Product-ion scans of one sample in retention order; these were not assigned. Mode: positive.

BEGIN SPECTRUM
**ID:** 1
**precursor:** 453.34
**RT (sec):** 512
|M/Z|Relative|
|---:|---:|
|209.2351|7|
|322.3863|12|
|349.3089|11|
|365.2483|10|
|379.3325|25|
|391.2831|14|
|393.3778|39|
|409.3451|17|
|417.2594|11|
|421.2850|100|
|422.3207|9|
|425.3192|9|
|435.2988|91|
|436.2457|10|
END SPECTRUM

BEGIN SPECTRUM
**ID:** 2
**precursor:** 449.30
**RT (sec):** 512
|M/Z|Relative|
|---:|---:|
|347.2239|10|
|361.3609|13|
|373.3802|10|
|375.2552|22|
|376.3224|10|
|387.3283|24|
|389.3217|36|
|391.3116|11|
|405.2512|40|
|413.3784|10|
|417.3156|100|
|418.3116|35|
|431.3338|74|
|432.3267|24|
END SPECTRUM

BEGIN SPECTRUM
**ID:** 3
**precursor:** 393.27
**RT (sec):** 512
|M/Z|Relative|
|---:|---:|
|305.2081|8|
|317.2590|6|
|319.1986|11|
|331.2675|10|
|333.2287|23|
|343.2238|6|
|347.2282|7|
|349.2560|22|
|357.2290|6|
|360.3566|12|
|361.2316|100|
|365.2107|7|
|375.1065|72|
|376.2207|9|
END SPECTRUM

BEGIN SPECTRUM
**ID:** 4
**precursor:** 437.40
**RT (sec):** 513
|M/Z|Relative|
|---:|---:|
|333.1890|6|
|335.1938|9|
|349.1939|11|
|363.2493|26|
|375.2371|13|
|377.2059|30|
|387.2181|9|
|393.2732|24|
|401.3100|9|
|405.2463|100|
|406.3489|11|
|407.2598|6|
|419.3886|62|
|420.3039|13|
END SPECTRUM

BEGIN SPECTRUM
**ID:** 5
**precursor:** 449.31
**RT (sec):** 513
|M/Z|Relative|
|---:|---:|
|345.2911|7|
|361.2512|7|
|375.2999|12|
|387.3018|14|
|389.3112|25|
|390.2436|10|
|399.2502|8|
|405.2590|37|
|406.3051|9|
|413.3920|8|
|417.2740|100|
|418.3108|16|
|431.2776|63|
|432.3752|17|
END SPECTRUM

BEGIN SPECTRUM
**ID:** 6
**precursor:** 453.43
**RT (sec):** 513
|M/Z|Relative|
|---:|---:|
|322.3430|16|
|365.2820|5|
|379.2743|7|
|391.2888|6|
|393.2667|11|
|394.2493|6|
|403.2797|5|
|409.2881|10|
|410.3753|5|
|417.4301|6|
|421.2215|47|
|422.2890|14|
|435.3819|100|
|436.2751|12|
END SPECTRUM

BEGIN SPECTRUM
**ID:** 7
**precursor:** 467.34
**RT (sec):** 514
|M/Z|Relative|
|---:|---:|
|325.2545|8|
|363.1898|8|
|379.3241|9|
|391.3660|9|
|393.2543|24|
|403.2996|6|
|405.3977|10|
|407.1844|32|
|417.2433|7|
|423.3684|24|
|431.2550|10|
|435.2463|100|
|437.4230|8|
|449.2780|61|
END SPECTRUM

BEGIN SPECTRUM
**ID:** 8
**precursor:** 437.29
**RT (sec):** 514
|M/Z|Relative|
|---:|---:|
|333.2618|11|
|349.2798|13|
|361.2989|9|
|363.2316|14|
|364.2679|8|
|365.2935|10|
|375.2221|15|
|377.3189|35|
|393.3304|30|
|401.3089|8|
|405.2030|100|
|406.3619|23|
|419.2960|89|
|420.2869|15|
END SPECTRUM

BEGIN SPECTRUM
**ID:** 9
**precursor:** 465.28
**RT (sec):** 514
|M/Z|Relative|
|---:|---:|
|335.2864|7|
|337.1596|6|
|361.2321|7|
|377.3571|9|
|389.2294|6|
|391.4007|16|
|403.3445|14|
|405.2303|32|
|419.3388|9|
|421.2803|34|
|433.2024|100|
|435.3836|9|
|437.3783|5|
|447.2690|68|
END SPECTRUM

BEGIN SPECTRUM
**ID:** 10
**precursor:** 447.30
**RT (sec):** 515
|M/Z|Relative|
|---:|---:|
|331.3276|8|
|371.3237|11|
|373.2147|17|
|374.3231|14|
|385.3286|12|
|387.2892|26|
|388.3660|14|
|403.3290|36|
|404.2475|9|
|415.2603|100|
|416.3043|33|
|419.2112|10|
|429.3061|62|
|430.2207|26|
END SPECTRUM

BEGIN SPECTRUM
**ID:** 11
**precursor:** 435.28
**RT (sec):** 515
|M/Z|Relative|
|---:|---:|
|307.2559|8|
|347.3007|7|
|361.2758|8|
|373.2033|13|
|375.2433|25|
|376.2627|6|
|385.2350|11|
|391.3224|28|
|403.1996|100|
|404.2808|17|
|407.2574|6|
|417.2787|66|
|418.3673|17|
|419.2179|7|
END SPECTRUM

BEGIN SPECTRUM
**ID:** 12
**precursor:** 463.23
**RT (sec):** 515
|M/Z|Relative|
|---:|---:|
|335.2634|6|
|375.2836|10|
|387.3343|8|
|389.1442|16|
|401.4122|14|
|403.1856|24|
|405.3441|6|
|413.2851|7|
|417.3579|9|
|419.3761|29|
|431.2844|100|
|435.3937|7|
|444.8645|12|
|445.4654|43|
END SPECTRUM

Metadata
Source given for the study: uncultured eukaryote
Instrument: LTQ XL
Preparation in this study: Seawater dissolved organic matter extracted on PPL resin, eluted with methanol; LTQ XL mass spectrometry.
This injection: method: LTQ XL; extract: PPL resin solid-phase extraction, methanol eluate; setting: pier seawater; material: marine dissolved organic matter from seawater
Title: SIO Pierwater Marine DOM extract by PPL Resin
Tags: Marine DOM
